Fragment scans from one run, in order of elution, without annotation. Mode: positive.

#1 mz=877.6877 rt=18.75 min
x = { 86.0963, 146.9819, 184.0726, 549.4860, 672.6320, 809.5775, 818.6099, 877.6845 };
ab = { 21, 31, 555, 27, 20, 19, 118, 999 };

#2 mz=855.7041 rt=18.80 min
x = { 184.0724, 185.0756, 283.0178, 855.7009 };
ab = { 593, 92, 32, 999 };

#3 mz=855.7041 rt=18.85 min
x = { 86.0955, 184.0726, 185.0765, 283.0159, 855.7004 };
ab = { 38, 623, 57, 25, 999 };

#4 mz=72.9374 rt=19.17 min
x = { 43.0180, 44.9974, 45.0343, 55.9347, 72.9369 };
ab = { 54, 32, 217, 690, 999 };

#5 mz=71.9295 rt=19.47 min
x = { 41.0383, 42.0344, 44.0499, 55.0549, 55.9347, 55.9567, 56.0499, 56.9347, 57.0577, 71.9292 };
ab = { 52, 999, 642, 411, 763, 138, 313, 55, 714, 821 };

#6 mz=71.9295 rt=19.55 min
x = { 41.0380, 42.0342, 44.0502, 55.0545, 55.9349, 55.9575, 56.0496, 57.0584, 70.0654, 71.9297 };
ab = { 46, 513, 593, 285, 884, 100, 417, 390, 222, 999 };

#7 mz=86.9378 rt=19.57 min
x = { 40.9709, 42.9662, 44.0495, 53.9391, 55.9343, 56.0504, 56.9417, 57.0570, 57.9313, 58.9403, 58.9582, 69.9339, 70.9418, 71.9519, 72.0421 };
ab = { 30, 48, 89, 191, 97, 78, 261, 83, 44, 72, 31, 999, 666, 97, 35 };

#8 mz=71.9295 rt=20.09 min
x = { 41.0380, 42.0345, 44.0502, 53.0378, 55.0546, 55.9346, 56.0495, 57.0574, 71.9292 };
ab = { 109, 952, 375, 82, 825, 816, 592, 639, 999 };

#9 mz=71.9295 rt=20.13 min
x = { 41.0401, 42.0342, 44.0503, 55.0547, 55.9350, 55.9555, 56.0500, 57.0582, 71.9296 };
ab = { 34, 578, 224, 426, 488, 58, 168, 634, 999 };

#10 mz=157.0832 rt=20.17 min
x = { 51.9408, 52.9483, 53.9389, 55.9346, 56.9431, 64.9492, 65.9388, 70.9406, 72.9368, 73.0272, 82.9394, 83.9288, 93.9723, 94.9458, 94.9665, 96.9371, 96.9559, 114.9444, 114.9604, 115.9352, 124.9452, 128.0569 };
ab = { 245, 999, 97, 145, 366, 78, 89, 53, 73, 100, 157, 39, 88, 94, 104, 643, 116, 85, 55, 70, 205, 54 };

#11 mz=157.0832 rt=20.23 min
x = { 52.9477, 53.9383, 55.9345, 56.9424, 66.9384, 67.9352, 68.9415, 70.9576, 72.9887, 73.9385, 81.9589, 83.9294, 85.9532, 92.9642, 96.9375, 97.9356, 100.9335, 107.9547, 111.0080, 112.9636, 129.0667, 139.9779 };
ab = { 999, 122, 86, 391, 240, 175, 69, 77, 116, 230, 223, 472, 136, 84, 875, 82, 209, 76, 67, 119, 164, 247 };

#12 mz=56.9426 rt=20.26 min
x = { 42.0340, 56.9421 };
ab = { 30, 999 };

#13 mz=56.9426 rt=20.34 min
x = { 41.0388, 42.0344, 56.9421 };
ab = { 25, 37, 999 };

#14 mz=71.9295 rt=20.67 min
x = { 41.0401, 42.0341, 44.0502, 53.0383, 55.0549, 55.9350, 56.0500, 57.0572, 70.0659, 71.9291 };
ab = { 79, 907, 718, 63, 739, 999, 676, 923, 130, 961 };

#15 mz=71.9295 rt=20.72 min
x = { 40.4392, 41.0379, 42.0343, 44.0382, 44.0503, 53.0398, 55.0550, 55.9347, 55.9580, 56.0500, 56.4481, 57.0583, 71.9295 };
ab = { 52, 34, 472, 63, 210, 104, 649, 826, 106, 440, 56, 999, 994 };

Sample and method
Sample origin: Homo sapiens
MS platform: 6545 Q-TOF LC/MS
Project: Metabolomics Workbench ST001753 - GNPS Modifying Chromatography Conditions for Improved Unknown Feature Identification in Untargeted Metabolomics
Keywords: GNPS
Repository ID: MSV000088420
